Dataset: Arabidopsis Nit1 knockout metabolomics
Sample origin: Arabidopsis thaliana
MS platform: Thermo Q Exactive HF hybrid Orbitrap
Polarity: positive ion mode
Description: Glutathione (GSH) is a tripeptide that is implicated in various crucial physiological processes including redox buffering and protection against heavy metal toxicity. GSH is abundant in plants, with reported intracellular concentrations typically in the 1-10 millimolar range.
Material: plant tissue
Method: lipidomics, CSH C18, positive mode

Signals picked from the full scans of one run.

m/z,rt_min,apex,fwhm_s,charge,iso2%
413.2668,6.38,1.0e6,7,1,-
856.6887,6.39,1.5e6,4,1,17
878.6702,6.40,1.9e6,4,1,18
130.0654,6.40,5.0e5,3,-,-
852.6551,6.41,2.8e6,3,1,16
794.5686,6.41,2.4e6,3,1,16
830.6730,6.41,2.0e6,3,1,17
131.1630,6.41,1.3e6,2,-,-
816.5501,6.41,7.6e5,3,1,-
887.5694,6.41,7.4e5,3,-,-
866.6654,6.41,6.3e5,3,1,-
407.3679,6.41,6.0e5,3,1,-
578.5305,6.41,5.8e5,6,1,-
619.5479,6.41,5.3e5,3,-,-
663.4544,6.41,4.8e5,13,-,-
798.6013,6.41,4.7e5,3,1,-
753.6185,6.42,6.3e5,3,1,-
214.0778,6.43,1.6e6,76,-,-
214.0803,6.43,1.6e6,27,-,-
870.6232,6.43,3.6e6,7,1,16
748.6613,6.43,2.0e6,4,1,18
840.6497,6.43,1.9e6,3,1,19
892.6094,6.43,7.3e5,3,-,-
545.5091,6.44,3.0e6,4,1,10
891.5660,6.44,1.2e6,4,-,-
918.5291,6.44,8.1e5,6,-,-
666.6884,6.46,5.0e5,4,1,-
980.6477,6.47,7.8e5,5,-,-
652.6722,6.48,1.1e6,5,1,-
552.5146,6.48,9.4e5,3,1,-
223.3888,6.48,9.1e5,4,2,-
1000.7366,6.48,5.0e5,4,1,-
917.5292,6.48,2.1e6,6,-,-
223.3818,6.48,1.5e6,4,2,-
223.6324,6.48,1.1e6,4,2,-
981.6524,6.48,9.6e5,4,1,-
223.6394,6.48,6.9e5,4,-,-
994.6648,6.48,4.8e5,4,1,53
410.7785,6.50,5.6e5,13,-,-
820.5501,6.50,4.6e5,4,1,-
862.6183,6.51,1.1e6,4,1,22
568.4283,6.52,3.5e6,4,-,-
641.5124,6.52,2.3e6,3,1,11
880.6301,6.52,1.1e6,4,1,24
536.6140,6.52,7.3e5,3,-,-
854.6650,6.52,6.6e5,4,-,-
420.8098,6.52,4.8e5,5,2,-
214.0742,6.53,6.6e5,24,-,-
781.5822,6.54,6.3e5,3,1,-
233.1125,6.54,5.4e5,22,-,-
662.5728,6.55,2.5e6,4,1,11
667.5280,6.55,1.6e6,3,1,-
569.4354,6.56,5.0e6,7,1,7
165.1277,6.56,3.1e6,4,1,-
696.5914,6.56,1.8e6,4,1,11
738.6252,6.56,1.3e6,4,1,-
782.6459,6.56,8.9e5,4,1,-
279.1527,6.56,7.0e5,15,-,-
858.6235,6.56,6.8e5,4,1,-
701.5493,6.56,6.5e5,3,1,-
617.6028,6.56,5.0e5,3,1,-
302.1448,6.57,8.0e5,9,1,-
679.6190,6.58,4.5e6,4,-,-
679.4321,6.58,2.8e6,4,1,10
737.6220,6.58,2.3e6,4,-,-
805.6126,6.58,6.4e5,3,1,-
846.5993,6.58,5.1e5,3,1,-
434.8257,6.58,5.0e5,3,2,-
824.6177,6.59,1.5e6,4,1,13
800.6580,6.59,1.3e6,5,1,-
753.6178,6.59,5.6e5,5,1,-
748.6612,6.60,1.3e6,4,1,-
214.1020,6.61,1.4e6,35,-,-
131.1625,6.61,1.8e6,5,-,-
798.6022,6.62,4.6e6,4,1,12
654.6043,6.62,3.9e6,4,1,11
702.6021,6.62,3.0e6,4,1,9
676.5860,6.62,2.0e6,7,1,9
695.6138,6.62,1.7e6,4,1,-
848.6597,6.62,1.6e6,4,1,17
826.6775,6.62,1.3e6,4,1,15
820.5853,6.62,1.1e6,4,1,-
363.2687,6.62,1.1e6,4,1,-
580.5463,6.62,9.7e5,8,-,-
822.6442,6.62,8.5e5,3,1,12
285.2581,6.62,6.8e5,4,-,-
807.5934,6.62,5.6e5,4,-,-
562.5355,6.63,1.6e6,4,1,-
730.6509,6.63,1.4e6,8,1,-
327.3050,6.63,9.0e5,4,1,-
585.5016,6.64,9.6e5,3,1,-
735.6068,6.64,8.4e5,4,1,-
635.6135,6.64,5.1e5,3,1,-
163.1330,6.65,1.9e6,63,-,-
578.6606,6.66,2.1e6,3,1,-
624.5570,6.66,1.1e6,3,1,-
629.5125,6.66,6.7e5,3,1,-
807.6311,6.66,6.5e5,3,1,-
802.6714,6.66,5.2e5,4,1,-
769.4871,6.66,5.1e5,5,1,-
1146.3280,6.66,1.0e6,3,1,109
242.1209,6.66,8.4e5,61,-,-
191.1069,6.68,2.5e6,4,1,-
805.5897,6.68,1.3e6,5,1,-
667.5454,6.68,7.5e5,4,1,-
848.5808,6.68,5.7e5,5,1,-
767.6326,6.69,4.0e6,4,1,16
766.6529,6.69,2.9e6,4,-,-
812.6939,6.69,2.3e6,5,1,23
1029.7021,6.69,1.5e6,4,-,-
811.6727,6.69,1.4e6,5,-,-
788.6094,6.69,1.1e6,4,-,-
599.4829,6.69,1.1e6,4,1,-
1024.7488,6.69,1.1e6,4,-,-
475.4312,6.69,1.0e6,4,1,-
407.3677,6.69,9.6e5,5,1,-
1052.6134,6.69,8.0e5,4,1,40
489.3736,6.69,8.0e5,3,1,-
339.3052,6.69,8.0e5,7,-,-
151.0756,6.69,7.4e5,4,-,-
531.4207,6.69,6.9e5,5,-,-
205.1227,6.69,6.9e5,5,-,-
557.4363,6.69,6.7e5,4,1,-
271.2425,6.69,6.3e5,4,-,-
982.2590,6.69,6.1e5,9,1,76
463.3577,6.69,6.0e5,4,1,-
552.6090,6.69,5.7e5,4,1,-
421.3108,6.69,5.5e5,4,1,-
395.3678,6.69,5.5e5,5,1,-
748.6159,6.69,5.3e5,4,-,-
217.1952,6.69,5.2e5,5,-,-
131.1630,6.69,1.6e6,3,-,-
214.0709,6.69,4.6e5,5,-,-
679.6191,6.71,4.3e6,4,-,-
892.6861,6.71,2.9e6,3,1,16
697.6296,6.71,1.4e6,4,1,-
1030.7055,6.71,1.0e6,4,1,-
567.6198,6.71,6.5e5,4,-,-
1025.7514,6.71,5.8e5,4,1,-
579.5830,6.71,5.1e5,4,1,-
693.5647,6.71,5.0e5,3,1,-
543.4933,6.71,5.0e5,4,1,-
870.7044,6.71,4.5e6,4,1,17
812.6187,6.71,2.0e6,4,1,18
478.3899,6.71,1.1e6,44,-,-
708.6515,6.71,7.3e5,3,1,-
492.4418,6.72,4.8e5,2,-,-
475.4151,6.73,4.2e6,4,1,6
419.3524,6.73,1.6e6,4,1,-
576.5365,6.73,1.6e6,4,1,5
531.4778,6.73,1.3e6,4,1,-
816.6487,6.73,6.7e5,4,1,-
137.1234,6.73,5.7e5,4,-,-
730.6518,6.73,5.1e5,4,1,-
692.5983,6.73,4.9e5,4,1,-
575.5161,6.73,4.8e5,3,-,-
695.6141,6.74,7.2e5,4,-,-
425.8016,6.74,4.6e5,5,2,-
682.6357,6.76,3.9e6,5,1,12
886.6927,6.76,6.9e5,4,1,-
907.5954,6.76,2.3e6,3,1,21
551.5038,6.78,1.5e6,3,1,-
891.5406,6.78,7.9e5,3,1,-
591.4968,6.78,3.1e6,4,1,8
586.5414,6.78,2.3e6,3,1,-
982.2592,6.78,5.6e5,6,1,70
456.4204,6.81,1.7e6,3,1,-
579.5831,6.81,9.5e5,4,1,-
791.6317,6.81,9.4e5,3,1,-
786.6753,6.81,8.2e5,4,1,18
751.6389,6.81,7.7e5,4,1,-
688.6097,6.83,1.1e6,5,1,-
189.5522,6.83,7.1e5,3,-,-
753.6163,6.83,6.1e5,3,1,-
189.8023,6.83,4.8e5,3,2,-
553.4410,6.84,4.9e6,5,1,10
617.5124,6.84,3.6e6,3,1,9
693.5651,6.84,2.4e6,4,1,13
748.6612,6.84,1.6e6,4,1,17
188.0551,6.84,6.7e5,47,-,-
612.5570,6.85,4.3e6,3,1,10
552.4332,6.85,9.6e5,5,-,-
749.6236,6.85,9.5e5,4,1,-
577.5198,6.85,6.4e5,4,1,-
1023.7051,6.85,5.6e5,5,-,-
767.6331,6.85,4.7e5,3,1,-
916.6029,6.86,7.6e5,6,1,18
894.6201,6.86,2.4e6,6,1,14
550.6294,6.86,1.7e6,4,1,-
131.1630,6.86,1.6e6,3,-,-
784.6610,6.86,1.2e6,5,1,-
789.6164,6.86,6.2e5,5,1,-
842.6647,6.87,2.4e6,4,1,-
922.2918,6.87,1.3e6,4,1,81
191.1069,6.87,9.8e5,4,1,-
822.5653,6.87,6.7e5,11,1,-
732.6668,6.89,2.9e6,4,-,-
664.6250,6.89,2.2e6,4,1,12
686.6072,6.89,1.2e6,4,1,-
714.6564,6.89,1.1e6,3,1,18
680.6226,6.89,6.4e5,3,1,-
638.6091,6.89,2.2e6,4,1,12
660.5913,6.89,1.2e6,4,1,-
848.5813,6.89,1.1e6,5,1,26
808.5500,6.89,5.6e5,5,1,-
737.6221,6.91,1.7e6,4,1,-
733.6699,6.91,1.5e6,4,1,5
617.6028,6.91,8.3e5,4,1,-
424.7941,6.91,1.8e6,6,2,-
857.6276,6.91,9.1e5,4,1,24
852.6744,6.91,7.2e5,5,1,16
682.6355,6.93,6.1e5,4,-,-
214.1056,6.94,6.1e5,11,-,-
850.6755,6.95,1.2e6,4,1,-
656.6198,6.95,6.3e5,3,1,-
678.6028,6.95,4.6e5,4,-,-
828.6936,6.95,9.3e5,4,1,24
668.6194,6.95,6.9e5,4,1,-
564.6450,6.95,6.8e5,3,1,-
812.6178,6.95,5.5e5,4,1,9
129.1024,6.95,4.8e5,48,-,-
869.5589,6.96,1.7e6,7,1,-
901.5485,6.96,1.6e6,4,1,-
887.5692,6.96,1.6e6,3,1,21
413.2667,6.96,1.5e6,27,1,-
236.0741,6.97,1.0e6,73,-,-
411.7861,6.97,8.5e5,13,2,-
214.0742,6.97,6.2e5,32,-,-
247.1668,6.98,6.0e5,62,-,-
659.5019,6.99,4.8e5,3,1,-
664.5883,7.01,4.2e6,4,1,13
669.5438,7.01,3.8e6,3,1,10
648.5363,7.02,6.0e5,4,1,10
870.5995,7.02,4.8e5,3,-,-
826.6335,7.04,4.4e6,4,1,15
494.5302,7.04,2.8e6,3,1,7
821.6803,7.04,1.5e6,7,1,-
848.6166,7.04,1.4e6,4,1,-
906.7011,7.04,6.1e5,4,1,-
882.6439,7.04,4.7e5,3,1,-
816.7241,7.05,4.9e6,5,1,19
822.6000,7.05,4.6e6,4,1,13
236.1679,7.05,2.2e6,58,-,-
868.6810,7.05,1.9e6,3,1,-
844.5811,7.05,1.6e6,4,1,10
806.5346,7.05,1.5e6,5,1,-
281.1653,7.05,8.8e5,62,-,-
887.5697,7.05,7.8e5,3,1,-
880.6859,7.07,2.4e6,3,1,18
858.7043,7.07,1.7e6,5,1,15
679.6189,7.09,1.2e6,4,1,17
156.1133,7.09,1.0e6,62,1,-
789.6165,7.11,4.6e6,2,1,14
803.5967,7.11,3.3e6,4,1,21
749.6238,7.11,3.2e6,2,1,13
746.6097,7.11,2.3e6,2,-,-
324.2173,7.11,1.9e6,32,1,-
737.6224,7.11,8.8e5,4,1,-
1031.7176,7.11,8.7e5,3,1,-
209.0811,7.11,7.7e5,7,-,-
617.6033,7.11,7.3e5,2,1,-
767.6348,7.11,6.8e5,3,1,-
698.2559,7.11,6.7e5,3,-,-
434.8254,7.11,6.2e5,5,-,-
191.0706,7.11,6.1e5,14,-,-
426.3036,7.11,6.0e5,6,-,-
1058.2771,7.11,5.6e5,3,1,-
638.5884,7.11,5.6e5,2,1,-
1026.7619,7.11,5.5e5,3,1,32
605.5124,7.11,5.2e5,2,1,-
1056.2761,7.11,5.1e5,3,1,-
812.6925,7.11,5.0e5,2,1,-
699.2567,7.11,5.0e5,3,1,31
308.2077,7.11,4.9e5,44,-,-
436.3425,7.11,4.9e5,22,-,-
411.7863,7.11,4.9e5,4,2,-
615.5805,7.15,1.5e6,4,1,-
765.6918,7.15,4.0e6,5,1,17
800.7290,7.15,3.8e6,6,1,18
680.7039,7.15,2.2e6,3,1,12
697.6295,7.15,7.6e5,4,1,-
694.7194,7.15,7.4e5,3,1,-
828.7596,7.15,6.6e5,6,1,-
845.6278,7.17,1.2e6,3,1,22
1057.7327,7.17,5.3e5,3,1,36
426.3035,7.18,5.7e5,6,-,-
688.6226,7.19,6.0e5,3,1,-
840.6728,7.20,2.4e6,4,1,20
818.2263,7.20,2.1e6,3,-,-
819.2271,7.20,1.8e6,3,-,-
366.2643,7.20,1.8e6,61,-,-
666.6400,7.20,1.7e6,3,1,13
820.2247,7.20,1.6e6,3,1,25
258.0979,7.20,7.2e5,60,-,-
1052.7784,7.20,5.4e5,3,1,-
1057.2783,7.20,4.9e5,3,1,65
448.8410,7.21,9.7e5,3,2,-
810.6780,7.21,5.9e5,3,1,-
132.1384,7.21,5.0e5,16,-,-
214.1020,7.21,1.2e6,11,-,-
640.6239,7.22,1.9e6,3,1,-
852.6725,7.22,1.0e6,2,1,-
896.6739,7.22,8.8e5,3,1,-
171.1493,7.22,6.4e5,64,-,-
764.6362,7.22,5.4e5,3,-,-
160.0759,7.22,4.9e5,3,-,-
678.6411,7.22,4.8e5,3,1,-
765.6168,7.22,2.3e6,3,1,20
708.6513,7.22,1.0e6,6,1,-
864.5446,7.22,8.4e5,2,-,-
878.6891,7.22,7.8e5,2,1,-
652.6249,7.22,7.0e5,2,-,-
304.2134,7.22,6.6e5,3,-,-
896.5621,7.22,5.6e5,3,-,-
714.5070,7.22,5.5e5,3,-,-
813.5656,7.23,5.7e5,6,-,-
873.0394,7.23,5.4e5,3,-,-
870.5642,7.24,1.0e6,6,-,-
218.1470,7.25,4.6e6,6,-,-
840.9608,7.25,1.4e6,4,-,-
812.5587,7.25,1.1e6,6,-,-
909.5286,7.25,8.2e5,4,-,-
872.1054,7.25,7.6e5,3,-,-
218.6421,7.25,5.9e5,4,-,-
872.6560,7.26,3.4e6,6,-,-
856.5496,7.26,1.2e6,6,-,-
903.8935,7.26,1.1e6,4,-,-
904.9489,7.26,6.3e5,5,-,-
841.9082,7.26,5.0e5,5,-,-
216.0948,7.27,1.2e6,47,-,-
828.6911,7.28,1.6e6,3,1,-
872.7068,7.28,1.5e6,3,-,-
857.5529,7.28,8.4e5,2,-,-
978.7530,7.29,5.6e5,3,1,-
850.5984,7.30,1.5e6,3,1,-
214.1017,7.30,9.4e5,2,-,-
714.5063,7.30,5.9e5,3,-,-
712.4923,7.30,5.2e5,8,-,-
630.5986,7.30,5.1e5,2,-,-
425.8018,7.30,1.4e6,4,2,-
784.5487,7.30,1.1e6,7,-,-
868.6451,7.30,1.0e6,3,1,-
593.2762,7.30,9.4e5,2,-,-
690.5076,7.30,7.0e5,4,-,-
882.6440,7.32,1.4e6,3,1,22
704.6170,7.32,1.2e6,5,-,-
620.5767,7.32,1.2e6,3,1,-
247.1668,7.32,7.5e5,9,-,-
816.7237,7.32,7.4e5,3,-,-
191.0705,7.32,6.5e5,3,-,-
747.6810,7.33,2.2e6,5,1,-
413.2667,7.33,1.1e6,6,-,-
805.6843,7.33,9.2e5,4,1,23
242.1209,7.33,8.9e5,8,-,-
159.0112,7.33,8.2e5,8,-,-
840.6461,7.33,6.2e5,3,-,-
798.6407,7.33,5.8e5,7,-,-
800.7284,7.33,4.7e5,3,-,-
214.0803,7.34,1.4e6,4,-,-
214.1004,7.34,1.0e6,5,-,-
898.7352,7.36,1.4e6,5,1,20
721.5966,7.36,1.3e6,2,1,-
530.5280,7.36,9.9e5,3,1,-
901.5483,7.36,8.6e5,5,1,27
920.7171,7.36,7.5e5,3,1,-
608.5416,7.36,6.5e5,5,1,-
191.0705,7.36,6.4e5,2,-,-
716.6409,7.36,6.2e5,3,1,-
810.6772,7.36,6.2e5,3,1,-
229.1226,7.36,5.7e5,3,-,-
836.6146,7.36,5.2e5,2,1,-
475.4305,7.36,5.0e5,3,-,-
764.6353,7.36,4.6e5,3,-,-
814.6327,7.37,2.9e6,4,1,14
595.6508,7.37,2.7e6,3,1,9
609.6660,7.37,6.4e5,2,1,-
129.1024,7.37,5.0e5,8,-,-
553.6050,7.37,4.6e5,2,1,-
859.6427,7.39,2.4e6,4,1,-
996.3109,7.39,7.3e5,4,1,90
819.6266,7.40,7.3e5,2,1,-
710.6667,7.41,4.0e6,4,1,-
833.3157,7.41,2.1e6,3,-,-
902.3198,7.41,1.2e6,3,1,79
765.6185,7.41,1.1e6,3,1,-
285.0099,7.41,8.1e5,3,-,-
797.6438,7.41,6.5e5,2,-,-
820.2166,7.41,5.5e5,4,-,-
894.0282,7.41,5.0e5,2,-,-
208.0566,7.42,4.1e6,3,1,-
883.2518,7.42,3.6e6,3,1,53
208.3067,7.42,3.4e6,3,2,-
859.2526,7.42,3.1e6,4,1,64
208.5562,7.42,2.9e6,3,2,-
208.0629,7.42,2.6e6,3,-,-
208.3130,7.42,2.2e6,3,2,-
208.5625,7.42,1.9e6,3,2,-
817.2175,7.42,1.5e6,2,1,85
304.2131,7.42,1.2e6,3,-,-
833.3613,7.42,1.1e6,3,-,-
